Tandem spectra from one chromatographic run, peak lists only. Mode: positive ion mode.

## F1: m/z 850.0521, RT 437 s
{"mz_values": [183.7920, 231.0777, 269.9628, 270.1595, 304.9168, 359.1391, 367.9833, 623.0292, 655.9679, 675.8353, 695.9666, 807.9944, 808.8877, 809.0021],
 "intensity_values": [11, 12, 19, 13, 11, 16, 11, 12, 17, 11, 12, 100, 13, 19]}

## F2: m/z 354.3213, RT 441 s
{"mz_values": [95.0163, 99.0578, 124.9394, 127.1041, 142.9501, 158.9114, 255.2119, 313.2995, 331.2967, 331.3210, 332.3048, 339.2828, 349.3152, 354.3254],
 "intensity_values": [44, 38, 32, 57, 40, 41, 44, 48, 39, 55, 28, 32, 35, 100]}

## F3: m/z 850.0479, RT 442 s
{"mz_values": [227.9267, 231.0579, 233.0814, 264.0198, 408.9979, 451.9380, 456.7494, 563.9677, 655.9374, 674.0029, 807.9071, 807.9952, 808.9921, 850.0480],
 "intensity_values": [15, 19, 17, 15, 16, 15, 15, 17, 16, 16, 16, 95, 27, 100]}

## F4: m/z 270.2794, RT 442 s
{"mz_values": [97.0992, 166.9794, 185.1527, 211.0975, 211.1433],
 "intensity_values": [100, 100, 33, 81, 83]}

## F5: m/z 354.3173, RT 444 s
{"mz_values": [184.1627, 216.8276, 223.0970, 271.2303, 293.2480, 295.2195, 319.2906, 320.3080, 331.2950, 332.2992, 332.3367, 335.2701, 352.2185, 354.3225],
 "intensity_values": [12, 13, 10, 11, 10, 11, 12, 10, 48, 27, 12, 15, 15, 100]}

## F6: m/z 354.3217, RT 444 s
{"mz_values": [101.0464, 109.0997, 111.0966, 111.1148, 121.1041, 230.1316, 313.3047, 331.2674, 331.3001, 331.3254, 332.3094, 336.3172, 349.3058, 354.3224],
 "intensity_values": [34, 24, 23, 20, 23, 21, 21, 26, 18, 25, 28, 31, 22, 100]}

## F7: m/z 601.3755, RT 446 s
{"mz_values": [163.1094, 267.0993, 267.1230, 268.1281, 323.1831, 324.1924, 415.1747, 433.1797, 435.1927, 489.2520, 490.2521, 527.3037, 528.3170, 545.3218],
 "intensity_values": [34, 45, 100, 30, 96, 28, 24, 20, 23, 71, 21, 32, 22, 45]}

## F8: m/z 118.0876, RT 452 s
{"mz_values": [117.9600, 118.0846],
 "intensity_values": [16, 100]}

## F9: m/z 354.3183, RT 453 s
{"mz_values": [111.1103, 189.1500, 222.0318, 239.2017, 293.2557, 299.2676, 313.2946, 315.1535, 331.3020, 332.2593, 332.3040, 334.3055],
 "intensity_values": [17, 25, 23, 5, 29, 17, 21, 29, 100, 21, 19, 11]}

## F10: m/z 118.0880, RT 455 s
{"mz_values": [117.9615, 118.0851, 118.1192],
 "intensity_values": [19, 100, 15]}

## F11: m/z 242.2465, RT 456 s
{"mz_values": [86.0589, 224.2360],
 "intensity_values": [80, 100]}

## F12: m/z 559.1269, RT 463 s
{"mz_values": [118.0820, 207.0412, 224.0684, 300.0702, 301.0625, 310.9579, 311.2972, 373.0988, 394.1489, 397.7284, 444.0743, 450.0832, 557.2963, 559.1246],
 "intensity_values": [14, 11, 9, 15, 12, 11, 9, 32, 15, 10, 13, 12, 10, 100]}

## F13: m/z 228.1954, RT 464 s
{"mz_values": [96.0913, 109.0955, 111.0771, 114.0590, 125.0994, 174.1278, 175.1481, 181.0894, 191.0260, 193.1665, 210.1593, 211.1010, 211.1736, 228.1993],
 "intensity_values": [11, 16, 10, 11, 13, 20, 11, 14, 13, 16, 14, 16, 34, 100]}

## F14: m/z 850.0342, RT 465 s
{"mz_values": [276.9590, 339.2000, 340.9373, 361.2128, 491.1328, 513.3025, 523.9623, 563.9666, 675.9866, 807.8251, 807.9215, 808.0108, 808.9698, 850.0406],
 "intensity_values": [9, 9, 12, 9, 9, 9, 10, 19, 13, 10, 17, 100, 9, 40]}

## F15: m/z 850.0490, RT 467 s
{"mz_values": [201.1397, 227.9185, 283.1158, 297.9554, 299.9323, 388.9487, 388.9932, 431.9349, 444.7221, 509.2617, 563.8246, 807.9977, 847.6356, 850.0508],
 "intensity_values": [11, 17, 12, 11, 22, 12, 16, 14, 13, 13, 12, 100, 12, 38]}

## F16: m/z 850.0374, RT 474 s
{"mz_values": [248.9205, 319.9271, 335.9529, 357.9534, 543.9390, 563.9625, 564.9415, 675.9659, 676.0388, 758.3231, 807.8976, 807.9943, 809.0106, 850.0315],
 "intensity_values": [14, 10, 13, 11, 9, 16, 10, 19, 10, 10, 27, 100, 16, 55]}

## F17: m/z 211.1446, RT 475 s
{"mz_values": [98.0568, 120.0846, 183.1402, 194.1175, 211.1466],
 "intensity_values": [11, 12, 7, 8, 100]}

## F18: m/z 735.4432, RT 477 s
{"mz_values": [161.1291, 184.0463, 217.0962, 219.1772, 313.1656, 379.1790, 381.2909, 404.2426, 427.2039, 565.5005, 609.3262, 627.2478, 733.4050, 733.4451],
 "intensity_values": [19, 18, 19, 19, 14, 15, 100, 14, 14, 16, 14, 15, 16, 17]}

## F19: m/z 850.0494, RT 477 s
{"mz_values": [319.9405, 339.0129, 349.2878, 431.9519, 440.0001, 593.5599, 655.9774, 674.8656, 675.9897, 807.8622, 807.9249, 808.0046, 808.9902, 850.0587],
 "intensity_values": [15, 7, 7, 11, 7, 7, 7, 9, 19, 13, 17, 100, 10, 42]}

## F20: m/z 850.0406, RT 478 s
{"mz_values": [155.0689, 280.8267, 301.1173, 320.9194, 451.9544, 489.0071, 583.9872, 584.8426, 593.5549, 675.9829, 807.9355, 808.0029, 809.0006, 850.0525],
 "intensity_values": [9, 10, 12, 12, 15, 11, 12, 10, 11, 31, 18, 100, 31, 47]}

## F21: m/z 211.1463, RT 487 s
{"mz_values": [98.0593, 183.1472, 195.0637],
 "intensity_values": [100, 88, 66]}

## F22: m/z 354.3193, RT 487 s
{"mz_values": [99.0659, 119.0503, 187.1672, 245.1512, 245.2396, 312.2680, 331.2732, 331.3013, 332.0768, 332.2994, 333.2894, 349.2898, 352.1745, 354.3188],
 "intensity_values": [25, 22, 7, 18, 35, 31, 22, 100, 15, 24, 17, 12, 32, 68]}

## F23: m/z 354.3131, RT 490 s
{"mz_values": [95.0137, 125.1239, 154.0856, 162.0906, 162.9000, 215.1432, 313.2908, 331.2427, 331.2987, 331.3571, 332.3100, 338.3372, 354.3096],
 "intensity_values": [12, 11, 11, 17, 4, 6, 17, 14, 100, 6, 15, 11, 27]}

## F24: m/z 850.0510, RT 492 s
{"mz_values": [228.9148, 357.9503, 358.9529, 411.9261, 519.2728, 543.9644, 564.9611, 675.9473, 808.0002, 809.0095, 810.0081, 846.5249, 847.4779, 850.0463],
 "intensity_values": [7, 8, 7, 9, 7, 7, 8, 8, 100, 27, 8, 20, 9, 31]}

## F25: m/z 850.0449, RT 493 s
{"mz_values": [167.0790, 241.9492, 245.9405, 268.8943, 431.9491, 523.9447, 563.9713, 583.9581, 807.8870, 807.9995, 809.0104, 810.0075, 847.5353, 850.0498],
 "intensity_values": [7, 6, 8, 7, 7, 8, 6, 9, 7, 100, 14, 7, 10, 26]}

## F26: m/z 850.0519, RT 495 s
{"mz_values": [228.9194, 230.9312, 234.9531, 237.9390, 260.0826, 261.9113, 537.4556, 543.9481, 563.2101, 695.9984, 808.0001, 808.9714, 810.0090, 850.0619],
 "intensity_values": [11, 11, 13, 10, 12, 17, 11, 14, 10, 13, 100, 21, 12, 34]}

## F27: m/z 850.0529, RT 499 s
{"mz_values": [196.8726, 215.9711, 236.9534, 245.9570, 266.9179, 299.9418, 451.9678, 490.8810, 675.9787, 800.6573, 808.0003, 808.9562, 809.0047, 850.0455],
 "intensity_values": [13, 12, 10, 14, 15, 27, 16, 13, 35, 11, 100, 13, 51, 73]}

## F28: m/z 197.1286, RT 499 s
{"mz_values": [197.1043, 197.1267, 197.1667, 197.1909],
 "intensity_values": [49, 100, 4, 2]}

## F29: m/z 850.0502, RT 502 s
{"mz_values": [175.9896, 229.9004, 299.9294, 341.0071, 359.9442, 523.9550, 538.5009, 675.9431, 676.0156, 676.9880, 678.9875, 807.8624, 807.9910, 809.0179],
 "intensity_values": [12, 11, 25, 12, 17, 11, 13, 13, 17, 14, 13, 11, 100, 24]}

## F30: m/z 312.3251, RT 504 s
{"mz_values": [95.0860, 237.1082],
 "intensity_values": [100, 68]}

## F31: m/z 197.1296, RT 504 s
{"mz_values": [169.1270, 197.1302],
 "intensity_values": [11, 100]}

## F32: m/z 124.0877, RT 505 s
{"mz_values": [123.0900, 124.0878],
 "intensity_values": [12, 100]}

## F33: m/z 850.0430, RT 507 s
{"mz_values": [244.9865, 256.9654, 290.9198, 299.0769, 311.2848, 353.2702, 411.9314, 543.9753, 563.9678, 583.9719, 635.9498, 675.9869, 807.9943, 809.0026],
 "intensity_values": [13, 13, 14, 17, 16, 14, 13, 12, 20, 12, 11, 14, 100, 46]}

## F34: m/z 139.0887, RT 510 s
{"mz_values": [116.9782],
 "intensity_values": [100]}

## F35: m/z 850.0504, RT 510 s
{"mz_values": [245.9389, 246.9211, 250.8927, 285.2397, 319.9322, 561.9884, 657.9869, 675.9980, 695.9826, 704.3639, 807.9067, 807.9995, 809.0125, 850.0519],
 "intensity_values": [27, 14, 12, 18, 22, 15, 14, 19, 15, 13, 32, 100, 36, 82]}

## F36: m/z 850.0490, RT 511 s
{"mz_values": [114.0743, 193.0444, 319.9251, 348.9856, 411.8554, 431.9618, 451.9662, 543.9572, 655.9747, 675.9952, 695.8982, 808.0075, 808.9935, 850.0560],
 "intensity_values": [9, 12, 10, 13, 7, 10, 9, 9, 16, 16, 8, 100, 27, 18]}

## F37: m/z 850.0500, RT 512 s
{"mz_values": [145.1654, 235.1800, 236.9614, 247.0105, 460.9782, 563.9812, 627.3157, 675.9871, 677.0087, 681.2498, 733.7489, 793.0065, 808.0034, 809.0127],
 "intensity_values": [10, 9, 6, 12, 7, 8, 7, 13, 9, 9, 6, 9, 100, 30]}

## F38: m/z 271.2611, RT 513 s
{"mz_values": [270.2774, 271.1933, 271.2409, 271.2612],
 "intensity_values": [100, 21, 59, 90]}

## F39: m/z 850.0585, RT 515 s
{"mz_values": [265.1125, 279.9177, 288.0031, 359.9438, 452.9086, 523.9029, 541.1921, 543.9595, 675.9805, 676.9977, 805.3570, 808.0033, 808.9952, 850.0484],
 "intensity_values": [13, 11, 18, 17, 11, 12, 14, 16, 20, 16, 17, 100, 27, 57]}

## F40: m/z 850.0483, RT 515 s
{"mz_values": [163.9595, 287.9894, 369.0408, 370.0112, 431.9521, 495.0586, 501.0253, 523.9423, 607.7404, 675.9858, 808.0052, 809.0012, 810.0186, 850.0568],
 "intensity_values": [10, 9, 13, 10, 12, 10, 9, 8, 10, 19, 100, 18, 12, 79]}

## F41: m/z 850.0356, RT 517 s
{"mz_values": [117.0895, 225.9301, 236.9593, 239.2384, 245.9346, 246.9205, 276.9397, 320.9139, 583.9773, 593.5295, 675.9708, 808.0021, 808.9968, 850.0477],
 "intensity_values": [9, 10, 9, 13, 11, 11, 10, 9, 11, 9, 15, 100, 23, 55]}

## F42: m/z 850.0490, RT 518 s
{"mz_values": [228.9099, 248.9128, 249.8488, 256.9403, 289.9353, 583.9413, 593.5044, 675.9294, 676.0024, 807.8812, 807.9401, 807.9957, 809.0015, 809.9739],
 "intensity_values": [11, 24, 11, 15, 16, 18, 14, 12, 13, 19, 48, 100, 38, 11]}

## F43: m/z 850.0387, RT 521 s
{"mz_values": [229.1845, 271.2173, 301.9462, 313.2644, 431.9501, 527.4677, 543.9448, 563.9772, 622.5992, 655.9671, 675.9822, 808.0053, 808.9980, 810.0032],
 "intensity_values": [10, 14, 13, 19, 14, 11, 13, 23, 10, 10, 41, 100, 34, 17]}

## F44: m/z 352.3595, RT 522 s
{"mz_values": [111.0975, 140.9087, 233.2154, 241.9909, 267.1003, 284.2982, 293.1107, 295.2951, 310.3207, 313.3192, 317.3147, 318.3293, 335.3454, 352.3613],
 "intensity_values": [17, 16, 17, 21, 19, 21, 20, 16, 18, 30, 17, 16, 21, 100]}

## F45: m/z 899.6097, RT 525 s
{"mz_values": [203.1095, 203.1335, 219.1736, 220.1588, 220.1813, 261.1851, 899.6086],
 "intensity_values": [5, 4, 100, 4, 13, 3, 73]}

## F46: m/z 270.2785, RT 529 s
{"mz_values": [270.2786],
 "intensity_values": [100]}

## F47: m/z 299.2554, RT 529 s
{"mz_values": [109.0964, 111.0836, 207.2082, 234.1782, 242.1634, 253.1652, 282.1779, 299.2520],
 "intensity_values": [10, 12, 18, 10, 3, 11, 12, 100]}

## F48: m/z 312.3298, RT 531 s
{"mz_values": [246.0668, 256.0199, 270.2859, 293.1700],
 "intensity_values": [77, 100, 86, 66]}

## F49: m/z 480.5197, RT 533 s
{"mz_values": [80.9447, 115.1125, 162.9114, 177.1632, 179.1331, 197.1226, 219.1076, 226.0570, 228.2269, 256.2636, 284.8243, 284.9015, 373.3309, 461.4392],
 "intensity_values": [24, 25, 24, 20, 27, 22, 17, 20, 17, 100, 17, 20, 19, 18]}

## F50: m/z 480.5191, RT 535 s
{"mz_values": [140.0389, 182.1961, 184.1985, 215.1707, 228.2351, 256.2691, 263.2799, 299.3151, 310.2856, 313.3309, 366.1548, 370.3924, 416.1610, 480.5133],
 "intensity_values": [3, 1, 3, 2, 3, 11, 1, 3, 2, 1, 2, 2, 2, 100]}

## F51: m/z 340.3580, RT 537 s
{"mz_values": [228.2132, 251.2312, 321.3082, 338.3283],
 "intensity_values": [21, 23, 20, 100]}

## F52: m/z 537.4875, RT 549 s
{"mz_values": [96.0883, 97.1023, 109.1009, 113.1367, 151.1464, 225.2212, 251.9644, 282.1552, 299.3172, 300.0608, 310.3135, 310.9835, 457.3577, 537.4880],
 "intensity_values": [10, 13, 7, 12, 7, 8, 8, 7, 9, 13, 11, 9, 9, 100]}

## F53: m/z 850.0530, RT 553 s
{"mz_values": [117.0825, 236.9513, 283.0233, 355.0649, 357.0782, 371.0905, 451.9573, 461.9884, 593.5919, 675.9719, 808.0035, 809.0186, 831.6397, 850.0534],
 "intensity_values": [7, 8, 7, 8, 12, 17, 11, 9, 7, 17, 100, 8, 9, 48]}

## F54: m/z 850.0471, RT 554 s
{"mz_values": [173.1182, 223.0691, 245.9347, 299.9288, 355.0584, 445.1217, 503.1079, 596.9853, 656.9807, 675.9911, 807.9329, 807.9973, 809.0070, 850.0485],
 "intensity_values": [8, 6, 10, 9, 8, 9, 7, 6, 9, 12, 13, 100, 35, 34]}

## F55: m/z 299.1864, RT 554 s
{"mz_values": [188.1018, 224.0424, 256.2665, 280.2487, 283.2013, 296.8204, 299.1837],
 "intensity_values": [9, 7, 11, 12, 5, 4, 100]}

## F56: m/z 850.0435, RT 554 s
{"mz_values": [190.1061, 318.9345, 320.9244, 332.9674, 357.0625, 387.0095, 615.8575, 655.9710, 675.9554, 675.9960, 807.9923, 808.9525, 809.0171, 850.0511],
 "intensity_values": [14, 14, 11, 15, 10, 9, 11, 11, 10, 15, 100, 10, 12, 42]}

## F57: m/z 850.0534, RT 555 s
{"mz_values": [210.9150, 226.0423, 226.9959, 247.1696, 247.9954, 319.9373, 446.1234, 454.9611, 543.9542, 663.4277, 807.8751, 807.9994, 809.0043, 850.0438],
 "intensity_values": [7, 8, 8, 7, 8, 8, 8, 8, 11, 8, 17, 100, 23, 36]}

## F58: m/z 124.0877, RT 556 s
{"mz_values": [124.0583, 124.0875, 124.3029],
 "intensity_values": [17, 100, 2]}

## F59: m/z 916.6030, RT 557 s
{"mz_values": [299.2508, 328.2932, 347.0971, 365.1113, 405.1328, 537.4890, 645.3497, 646.3574, 673.3707, 674.3844, 677.9788, 789.9747, 790.0268, 916.6031],
 "intensity_values": [5, 5, 6, 7, 8, 4, 36, 11, 20, 10, 5, 6, 4, 100]}

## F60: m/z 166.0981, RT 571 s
{"mz_values": [120.0822, 124.0848],
 "intensity_values": [100, 28]}

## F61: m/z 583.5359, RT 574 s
{"mz_values": [123.1145, 228.0759, 267.2646, 285.2726, 299.2595, 300.2655, 314.2816, 327.2866, 327.3143, 341.3088, 342.3088, 565.4310, 565.5183, 566.5211],
 "intensity_values": [5, 5, 6, 6, 100, 12, 7, 5, 5, 55, 19, 5, 47, 11]}

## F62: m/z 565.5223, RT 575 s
{"mz_values": [97.0991, 151.1502, 191.0901, 265.2367, 267.2607, 295.1128, 307.2015, 312.2853, 336.3249, 519.8995, 525.0146, 546.3883, 563.8386, 565.5144],
 "intensity_values": [23, 6, 6, 6, 9, 5, 9, 6, 5, 8, 6, 7, 8, 100]}

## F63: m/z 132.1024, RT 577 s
{"mz_values": [86.0983, 87.7072, 132.1063],
 "intensity_values": [100, 6, 87]}

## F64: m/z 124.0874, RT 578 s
{"mz_values": [123.0929, 124.0578, 124.0891],
 "intensity_values": [5, 10, 100]}

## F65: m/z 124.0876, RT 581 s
{"mz_values": [83.0614, 124.0889],
 "intensity_values": [5, 100]}

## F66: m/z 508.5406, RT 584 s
{"mz_values": [98.1055, 166.0795, 168.9134, 193.1970, 227.2243, 240.2338, 256.2652, 264.8605, 284.2906, 337.0162, 340.3654, 439.4214, 448.3001, 508.5458],
 "intensity_values": [4, 4, 3, 4, 4, 3, 5, 4, 13, 4, 3, 4, 5, 100]}

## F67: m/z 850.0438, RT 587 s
{"mz_values": [123.1372, 220.1443, 227.9014, 276.9931, 339.9599, 451.9494, 543.9603, 563.9636, 675.8629, 675.9125, 807.8368, 807.9200, 808.0009, 809.0048],
 "intensity_values": [4, 4, 4, 4, 4, 4, 8, 5, 5, 5, 11, 14, 100, 17]}

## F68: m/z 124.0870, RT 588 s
{"mz_values": [116.9710, 124.0863],
 "intensity_values": [11, 100]}

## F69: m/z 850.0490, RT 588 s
{"mz_values": [236.9517, 299.9252, 319.9389, 339.9352, 461.9982, 543.9575, 543.9919, 675.9453, 677.9435, 807.8406, 807.9060, 807.9982, 809.0210, 809.0928],
 "intensity_values": [6, 6, 16, 8, 7, 8, 10, 13, 7, 10, 15, 100, 19, 7]}

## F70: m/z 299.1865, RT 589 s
{"mz_values": [154.0905, 165.0478, 186.1430, 299.1831],
 "intensity_values": [25, 16, 11, 100]}

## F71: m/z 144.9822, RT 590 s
{"mz_values": [121.9637, 122.9713, 123.9652, 131.9592, 144.9854],
 "intensity_values": [100, 7, 12, 5, 81]}

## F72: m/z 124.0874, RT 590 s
{"mz_values": [116.9692, 124.0882],
 "intensity_values": [12, 100]}

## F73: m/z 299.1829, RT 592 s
{"mz_values": [137.1335, 229.0494, 283.1704, 299.1833],
 "intensity_values": [20, 25, 18, 100]}

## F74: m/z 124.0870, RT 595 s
{"mz_values": [84.0442, 124.0860],
 "intensity_values": [7, 100]}

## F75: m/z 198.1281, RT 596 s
{"mz_values": [91.0549, 106.0644, 181.0974, 198.1309],
 "intensity_values": [66, 11, 12, 100]}

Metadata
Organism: Staphylococcus capitis
Instrument: maXis
This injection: medium: Tryptic Soy Broth; material: bacterial culture supernatant extract; setting: healthy human skin isolate; extract: methanol
Data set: Staphylococcus healthy skin isolates
